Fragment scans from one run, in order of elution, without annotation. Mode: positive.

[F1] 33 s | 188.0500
Trace, ≤ 5 %: 119.041; 155.037
Minor, 5–25 %: 91.023; 116.030; 117.031; 142.040; 144.055; 162.031; 170.038
Major, 25–60 %: 115.027; 146.035
Dominant, > 60 %: 118.038; 143.048

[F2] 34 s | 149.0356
Trace, ≤ 5 %: 96.018; 121.039; 147.039
Minor, 5–25 %: 79.022; 84.013; 91.024; 93.040; 95.019; 102.018; 104.030; 107.021; 118.034
Major, 25–60 %: 77.005; 105.016
Dominant, > 60 %: 103.025

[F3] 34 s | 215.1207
Trace, ≤ 5 %: 103.024; 117.046; 128.022; 130.039; 159.069; 172.063; 199.067
Minor, 5–25 %: 86.065; 170.058; 171.071; 185.050; 187.067; 197.051
Major, 25–60 %: 70.031; 72.047; 145.052; 169.054
Dominant, > 60 %: 116.043

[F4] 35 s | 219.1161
Minor, 5–25 %: 72.047; 103.026; 124.049; 128.023; 130.040; 132.020; 142.061; 146.054; 158.039; 171.070; 172.066; 173.106; 185.063; 186.069
Major, 25–60 %: 120.054; 132.076
Dominant, > 60 %: 86.065; 145.051

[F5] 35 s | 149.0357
Trace, ≤ 5 %: 65.006; 102.023; 118.035; 119.042; 120.049; 131.019
Minor, 5–25 %: 78.011; 84.050; 91.024; 92.027; 93.039; 95.018; 104.027
Major, 25–60 %: 77.006; 79.022; 84.012; 105.015
Dominant, > 60 %: 103.025

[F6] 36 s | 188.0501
Trace, ≤ 5 %: 86.065; 155.037
Minor, 5–25 %: 91.024; 116.030; 117.030; 119.041; 127.013; 142.040; 144.055; 162.032; 170.038
Major, 25–60 %: 115.026; 146.035
Dominant, > 60 %: 118.038; 143.048

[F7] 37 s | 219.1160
Minor, 5–25 %: 103.025; 108.039; 124.048; 128.023; 130.039; 132.020; 142.062; 146.054; 158.036; 158.073; 171.068; 173.104; 175.066; 185.062
Major, 25–60 %: 120.053; 132.076
Dominant, > 60 %: 86.065; 145.051

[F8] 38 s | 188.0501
Trace, ≤ 5 %: 86.065; 144.020; 155.037
Minor, 5–25 %: 91.024; 116.031; 117.030; 119.041; 127.013; 144.055; 162.033; 170.038
Major, 25–60 %: 115.027; 142.040; 146.036
Dominant, > 60 %: 118.038; 143.048

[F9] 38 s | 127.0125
Trace, ≤ 5 %: 68.964; 70.979; 81.003; 82.980; 96.998; 110.002
Minor, 5–25 %: 108.999
Dominant, > 60 %: 127.013

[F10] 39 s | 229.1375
Trace, ≤ 5 %: 70.031; 84.997; 186.082
Minor, 5–25 %: 86.065; 116.043; 158.061
Dominant, > 60 %: 159.069

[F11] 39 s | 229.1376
Trace, ≤ 5 %: 84.997; 158.060; 160.072; 186.081; 215.064
Minor, 5–25 %: 70.032; 86.065; 116.043
Dominant, > 60 %: 159.069

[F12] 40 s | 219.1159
Minor, 5–25 %: 97.995; 103.024; 107.032; 108.039; 130.037; 132.020; 142.060; 145.051; 158.037; 173.105; 184.077; 199.068
Major, 25–60 %: 120.054; 124.048; 132.076; 185.062; 186.070
Dominant, > 60 %: 86.065

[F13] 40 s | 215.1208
Minor, 5–25 %: 86.065; 110.041; 127.013; 130.041; 132.075; 145.052; 159.067; 169.111; 170.060; 171.069; 185.052; 187.067; 199.033; 199.069
Major, 25–60 %: 70.032; 72.047; 169.055
Dominant, > 60 %: 116.043

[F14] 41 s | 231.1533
Trace, ≤ 5 %: 132.075; 186.082
Minor, 5–25 %: 70.031; 72.046; 74.027; 84.997; 116.043; 158.061; 160.071
Major, 25–60 %: 86.065
Dominant, > 60 %: 159.069

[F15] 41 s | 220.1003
Trace, ≤ 5 %: 105.041; 198.949
Minor, 5–25 %: 86.065; 95.021; 97.994; 103.024; 108.039; 119.045; 124.048; 130.040; 132.076; 142.061; 158.074; 176.085; 185.060; 186.069; 202.089
Dominant, > 60 %: 120.054

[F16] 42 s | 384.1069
Minor, 5–25 %: 136.037; 162.054; 188.038; 192.032; 206.048; 234.046; 253.061
Dominant, > 60 %: 252.057

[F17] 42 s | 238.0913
Trace, ≤ 5 %: 115.026
Minor, 5–25 %: 103.024; 105.041; 117.030; 119.046; 121.057; 130.039; 133.058; 135.055
Major, 25–60 %: 120.054; 192.082
Dominant, > 60 %: 132.055

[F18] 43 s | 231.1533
Trace, ≤ 5 %: 117.046; 118.039; 142.041; 144.076; 158.060; 173.058; 186.087
Minor, 5–25 %: 69.036; 74.027; 87.068; 132.075; 160.072
Major, 25–60 %: 70.031; 72.047; 84.996
Dominant, > 60 %: 86.065; 116.043; 159.069

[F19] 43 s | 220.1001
Trace, ≤ 5 %: 98.947; 118.037
Minor, 5–25 %: 86.064; 90.024; 95.019; 97.994; 107.032; 108.039; 110.043; 119.045; 124.049; 158.072; 176.084; 185.062; 186.069; 198.950
Major, 25–60 %: 103.025
Dominant, > 60 %: 120.053

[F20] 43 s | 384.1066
Trace, ≤ 5 %: 384.106
Minor, 5–25 %: 136.037; 162.054; 188.038; 192.031; 206.048; 234.046; 253.060
Dominant, > 60 %: 252.057

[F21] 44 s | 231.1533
Trace, ≤ 5 %: 117.046; 144.077
Minor, 5–25 %: 69.036; 74.027; 87.068; 132.074
Major, 25–60 %: 70.031; 72.047; 84.997; 159.069
Dominant, > 60 %: 86.065; 116.043

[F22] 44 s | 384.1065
Minor, 5–25 %: 136.036; 162.055; 188.038; 192.032; 206.048; 234.045; 253.059
Dominant, > 60 %: 252.057

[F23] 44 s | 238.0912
Trace, ≤ 5 %: 91.024; 115.027; 121.056; 135.057; 193.086
Minor, 5–25 %: 103.024; 105.041; 117.029; 119.045; 130.038; 133.057
Major, 25–60 %: 120.053; 192.082
Dominant, > 60 %: 132.055

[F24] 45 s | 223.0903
Trace, ≤ 5 %: 93.040; 107.031; 119.046; 158.074; 176.087; 182.976
Minor, 5–25 %: 103.025; 108.040; 121.056; 185.061; 186.069
Dominant, > 60 %: 120.053

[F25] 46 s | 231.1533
Trace, ≤ 5 %: 87.069; 144.078; 173.057
Minor, 5–25 %: 69.036; 74.027; 132.075; 159.069
Major, 25–60 %: 70.031; 72.047; 84.997
Dominant, > 60 %: 86.065; 116.043

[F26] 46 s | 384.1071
Trace, ≤ 5 %: 384.108
Minor, 5–25 %: 136.037; 162.055; 188.038; 192.031; 206.048; 234.045; 253.060
Dominant, > 60 %: 252.057

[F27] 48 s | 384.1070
Trace, ≤ 5 %: 146.036; 156.052
Minor, 5–25 %: 136.036; 162.055; 188.039; 192.031; 206.048; 234.045; 253.061
Dominant, > 60 %: 252.057

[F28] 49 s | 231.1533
Trace, ≤ 5 %: 87.068; 117.047; 132.077; 159.069
Minor, 5–25 %: 69.037; 84.997
Major, 25–60 %: 70.031; 72.047
Dominant, > 60 %: 86.065; 116.043

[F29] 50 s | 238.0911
Trace, ≤ 5 %: 91.022; 115.026; 121.056; 127.013
Minor, 5–25 %: 103.025; 105.041; 117.030; 119.045; 120.054; 130.039; 133.058; 135.056
Major, 25–60 %: 192.082
Dominant, > 60 %: 132.055

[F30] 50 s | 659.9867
Minor, 5–25 %: 86.063; 117.046; 166.064; 189.056; 201.105; 230.140; 231.153; 253.103; 258.131; 473.084; 657.265; 658.336
Major, 25–60 %: 116.043; 205.080; 289.077
Dominant, > 60 %: 127.013; 188.049; 229.137

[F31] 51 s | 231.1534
Trace, ≤ 5 %: 87.068; 117.046; 159.068
Minor, 5–25 %: 69.036
Major, 25–60 %: 70.031; 72.047
Dominant, > 60 %: 86.065; 116.043

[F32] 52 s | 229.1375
Trace, ≤ 5 %: 87.068
Minor, 5–25 %: 117.046
Major, 25–60 %: 70.031; 72.047
Dominant, > 60 %: 86.065; 116.043

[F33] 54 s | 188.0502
Trace, ≤ 5 %: 155.037
Minor, 5–25 %: 91.023; 116.030; 117.031; 119.041; 127.013; 142.040; 170.038
Major, 25–60 %: 115.026; 144.056; 146.036
Dominant, > 60 %: 118.037; 143.048

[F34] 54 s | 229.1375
Trace, ≤ 5 %: 69.036; 117.047; 159.068
Major, 25–60 %: 70.031; 72.047
Dominant, > 60 %: 86.065; 116.043

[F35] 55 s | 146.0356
Trace, ≤ 5 %: 65.006; 90.014; 105.017; 119.042; 127.029
Minor, 5–25 %: 77.006; 89.008; 92.028; 104.019; 115.026; 116.029; 128.025
Major, 25–60 %: 118.037; 143.048; 144.055
Dominant, > 60 %: 91.023; 117.030; 146.036

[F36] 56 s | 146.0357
Trace, ≤ 5 %: 77.005; 103.025; 127.029
Minor, 5–25 %: 89.007; 90.015; 92.027; 104.020; 116.031; 119.041; 128.023; 142.039
Major, 25–60 %: 115.026; 143.048; 144.056
Dominant, > 60 %: 91.023; 117.030; 118.038; 146.036

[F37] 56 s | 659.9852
Minor, 5–25 %: 102.027; 146.034; 166.061; 185.145; 189.053; 214.098; 217.064; 249.043; 290.082; 457.119; 657.369; 658.341
Major, 25–60 %: 116.043; 205.079; 229.138; 289.080
Dominant, > 60 %: 127.013; 188.050

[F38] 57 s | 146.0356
Trace, ≤ 5 %: 77.006; 104.020; 105.017; 127.025
Minor, 5–25 %: 89.008; 90.015; 92.028; 116.031; 119.041; 128.025; 142.039
Major, 25–60 %: 115.026; 117.030; 143.048; 144.056
Dominant, > 60 %: 91.023; 118.037; 146.036

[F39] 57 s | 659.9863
Minor, 5–25 %: 116.043; 136.035; 146.037; 166.064; 189.052; 203.119; 205.075; 217.090; 227.061; 249.047; 289.083; 296.149; 402.217; 457.128; 657.393
Major, 25–60 %: 127.011; 229.136
Dominant, > 60 %: 188.050

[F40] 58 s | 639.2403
Trace, ≤ 5 %: 205.080; 290.081
Minor, 5–25 %: 128.016; 188.050
Major, 25–60 %: 289.079
Dominant, > 60 %: 127.013

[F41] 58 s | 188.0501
Trace, ≤ 5 %: 155.037
Minor, 5–25 %: 91.023; 116.031; 117.031; 119.041; 142.040; 144.055; 170.038
Major, 25–60 %: 115.026; 146.036
Dominant, > 60 %: 118.038; 143.048

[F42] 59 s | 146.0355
Trace, ≤ 5 %: 89.007; 129.026
Minor, 5–25 %: 77.006; 90.013; 92.027; 95.019; 105.016; 116.030; 127.027; 128.027; 142.040
Major, 25–60 %: 115.027; 118.038; 143.048; 144.055
Dominant, > 60 %: 91.024; 117.030; 146.035

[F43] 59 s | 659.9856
Minor, 5–25 %: 127.013; 136.034; 146.035; 166.065; 189.053; 205.078; 206.081; 217.081; 229.136; 249.045; 289.080; 298.080; 427.124; 431.165; 433.141; 434.139; 658.348
Dominant, > 60 %: 188.050

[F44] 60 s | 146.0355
Trace, ≤ 5 %: 92.025; 95.019; 104.020; 118.990; 119.040
Minor, 5–25 %: 77.006; 90.015; 105.014; 115.027; 116.028; 128.025; 142.040
Major, 25–60 %: 118.037; 143.048; 144.056
Dominant, > 60 %: 91.023; 117.030; 146.036

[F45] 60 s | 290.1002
Trace, ≤ 5 %: 118.038; 130.039; 159.069; 172.073; 218.083; 226.081; 255.060
Minor, 5–25 %: 146.036; 188.050; 200.070
Major, 25–60 %: 171.070
Dominant, > 60 %: 199.068; 217.079

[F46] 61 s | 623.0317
Trace, ≤ 5 %: 269.923; 287.932; 349.954; 351.952; 353.944
Minor, 5–25 %: 188.051; 289.931; 331.944; 393.966; 413.971; 415.965; 455.983; 475.991; 541.004; 558.015
Major, 25–60 %: 477.985
Dominant, > 60 %: 540.003; 623.033

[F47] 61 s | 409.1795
Trace, ≤ 5 %: 132.055; 147.038; 159.069
Minor, 5–25 %: 144.056; 189.053; 205.078
Major, 25–60 %: 146.036
Dominant, > 60 %: 188.050

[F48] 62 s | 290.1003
Trace, ≤ 5 %: 118.038; 255.062
Minor, 5–25 %: 146.035; 172.072; 188.050; 200.070; 218.082
Major, 25–60 %: 171.070; 217.079
Dominant, > 60 %: 199.067

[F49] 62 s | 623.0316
Trace, ≤ 5 %: 353.946
Minor, 5–25 %: 188.052; 289.930; 331.943; 351.951; 393.963; 413.968; 415.964; 455.982; 457.978; 475.991; 541.008
Major, 25–60 %: 477.984; 558.015
Dominant, > 60 %: 540.004; 623.032

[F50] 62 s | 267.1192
Trace, ≤ 5 %: 110.043
Minor, 5–25 %: 74.027; 99.037; 103.025; 118.037; 121.057; 130.040; 132.057; 136.035; 137.022; 144.056; 159.070; 166.064; 170.038; 189.055
Major, 25–60 %: 146.036; 188.050
Dominant, > 60 %: 120.054

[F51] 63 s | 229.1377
Trace, ≤ 5 %: 69.036
Minor, 5–25 %: 72.047
Major, 25–60 %: 70.031; 86.065
Dominant, > 60 %: 116.043

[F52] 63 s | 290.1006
Trace, ≤ 5 %: 118.038; 172.074; 255.061
Minor, 5–25 %: 146.037; 188.050; 200.070; 218.081
Major, 25–60 %: 171.070; 217.079
Dominant, > 60 %: 199.067

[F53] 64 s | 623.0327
Trace, ≤ 5 %: 478.988
Minor, 5–25 %: 331.943; 351.951; 353.950; 393.963; 413.970; 415.967; 455.983; 457.977; 475.992; 541.005
Major, 25–60 %: 477.985; 558.015
Dominant, > 60 %: 540.003; 623.031

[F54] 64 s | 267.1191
Trace, ≤ 5 %: 158.075; 159.067; 164.045; 189.053
Minor, 5–25 %: 74.027; 99.038; 103.025; 118.037; 121.057; 144.057; 146.036; 166.062; 188.049
Dominant, > 60 %: 120.053

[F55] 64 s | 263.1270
Minor, 5–25 %: 84.012; 103.024; 104.025; 110.042; 118.038; 130.038; 142.040; 145.061; 170.036; 171.071; 198.037
Major, 25–60 %: 86.064; 132.055; 144.056; 146.035; 159.069; 188.050
Dominant, > 60 %: 120.054

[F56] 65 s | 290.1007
Trace, ≤ 5 %: 118.037; 146.036; 172.074; 255.059
Minor, 5–25 %: 188.051; 200.070; 218.084
Major, 25–60 %: 171.070; 217.079
Dominant, > 60 %: 199.067

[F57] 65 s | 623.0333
Trace, ≤ 5 %: 289.930; 395.959; 559.018
Minor, 5–25 %: 331.942; 351.952; 393.964; 413.972; 415.965; 455.983; 457.976; 475.988; 541.007
Major, 25–60 %: 477.985; 558.015
Dominant, > 60 %: 540.005; 623.032

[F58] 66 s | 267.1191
Trace, ≤ 5 %: 91.023; 98.946; 99.037; 105.042; 118.037; 131.025; 137.021; 148.989; 202.105
Minor, 5–25 %: 74.027; 103.025; 121.057; 136.036; 146.035; 166.063; 188.053
Dominant, > 60 %: 120.053

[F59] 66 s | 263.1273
Minor, 5–25 %: 84.013; 91.023; 99.040; 103.025; 118.039; 133.005; 142.041; 143.050; 145.059; 198.131
Major, 25–60 %: 86.066; 132.054; 144.056; 146.035; 159.068; 170.039; 188.050
Dominant, > 60 %: 120.054

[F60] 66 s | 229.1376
Trace, ≤ 5 %: 117.046
Minor, 5–25 %: 72.047
Major, 25–60 %: 70.031; 86.065
Dominant, > 60 %: 116.043

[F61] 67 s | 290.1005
Trace, ≤ 5 %: 118.037; 130.039; 146.035; 172.074; 188.050
Minor, 5–25 %: 200.070; 218.083
Major, 25–60 %: 171.070; 217.079
Dominant, > 60 %: 199.067

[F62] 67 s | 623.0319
Trace, ≤ 5 %: 289.931; 457.981; 478.986
Minor, 5–25 %: 331.945; 351.949; 393.962; 413.970; 415.968; 455.984; 475.989; 541.005; 558.014
Major, 25–60 %: 477.986
Dominant, > 60 %: 540.005; 623.032

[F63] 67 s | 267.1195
Trace, ≤ 5 %: 84.013; 91.020; 98.946; 110.042; 122.044; 137.020; 154.918; 175.096
Minor, 5–25 %: 74.026; 93.042; 103.025; 118.040; 121.057; 146.036; 164.049; 166.064; 188.053
Dominant, > 60 %: 120.053

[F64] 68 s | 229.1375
Trace, ≤ 5 %: 117.046
Major, 25–60 %: 70.031; 72.047; 86.065
Dominant, > 60 %: 116.043

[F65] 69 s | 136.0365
Trace, ≤ 5 %: 82.977
Minor, 5–25 %: 91.023; 91.994; 92.994; 94.011; 109.019
Major, 25–60 %: 136.037
Dominant, > 60 %: 119.007

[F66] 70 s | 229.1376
Trace, ≤ 5 %: 117.045
Major, 25–60 %: 70.031; 72.047; 86.065
Dominant, > 60 %: 116.043

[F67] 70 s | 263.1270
Minor, 5–25 %: 84.013; 91.023; 103.025; 118.038; 130.024; 130.039; 142.040; 146.036; 150.037; 160.071; 188.049; 204.057
Major, 25–60 %: 86.065; 132.055; 144.057; 170.038
Dominant, > 60 %: 120.054; 159.069

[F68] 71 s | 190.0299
Trace, ≤ 5 %: 105.041; 117.030; 130.038; 142.039; 146.035
Minor, 5–25 %: 89.008; 91.023; 115.026; 118.039; 129.064; 143.047; 144.055; 145.023; 163.035; 188.106
Major, 25–60 %: 116.022; 144.021
Dominant, > 60 %: 162.032

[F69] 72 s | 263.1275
Minor, 5–25 %: 84.013; 102.025; 103.026; 104.023; 115.027; 118.038; 121.056; 130.040; 142.040; 146.035; 167.070; 188.050
Major, 25–60 %: 86.065; 132.055; 144.057; 159.068; 170.039
Dominant, > 60 %: 120.054

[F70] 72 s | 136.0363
Trace, ≤ 5 %: 77.005
Minor, 5–25 %: 91.024; 91.993; 94.010; 95.016; 109.023; 120.011
Major, 25–60 %: 136.037
Dominant, > 60 %: 119.008

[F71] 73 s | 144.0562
Trace, ≤ 5 %: 89.005; 134.037
Minor, 5–25 %: 77.005; 90.015; 95.019; 103.026; 104.022; 105.017; 116.034; 118.034; 127.028; 128.024; 129.027; 142.041
Major, 25–60 %: 91.023; 117.031
Dominant, > 60 %: 115.026; 144.056

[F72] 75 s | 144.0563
Trace, ≤ 5 %: 95.021; 126.021
Minor, 5–25 %: 77.005; 89.008; 90.017; 103.024; 104.021; 105.017; 116.031; 118.988; 127.028; 142.043
Major, 25–60 %: 91.024; 118.039; 128.024
Dominant, > 60 %: 115.026; 117.031; 144.057

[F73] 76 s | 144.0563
Trace, ≤ 5 %: 90.015; 95.019; 103.026; 104.019; 118.989; 119.040
Minor, 5–25 %: 77.006; 89.006; 105.017; 116.030; 118.038; 127.028; 128.025; 142.040
Major, 25–60 %: 91.023; 117.032
Dominant, > 60 %: 115.026; 144.056

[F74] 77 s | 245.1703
Minor, 5–25 %: 69.036; 83.018; 84.050; 95.018; 98.946; 113.009; 140.024; 141.077; 143.049; 145.060; 158.094; 170.038; 185.061; 185.078; 187.079
Major, 25–60 %: 84.997; 144.056
Dominant, > 60 %: 86.065

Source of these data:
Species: Bolbitius titubans
Mass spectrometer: impact HD
Study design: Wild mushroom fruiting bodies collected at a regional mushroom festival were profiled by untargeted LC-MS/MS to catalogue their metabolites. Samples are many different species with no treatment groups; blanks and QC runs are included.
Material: mushroom fruiting body tissue
Setting: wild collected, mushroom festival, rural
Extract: methanol
Data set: Mount Pisgah Mushrooms 2019 Samples
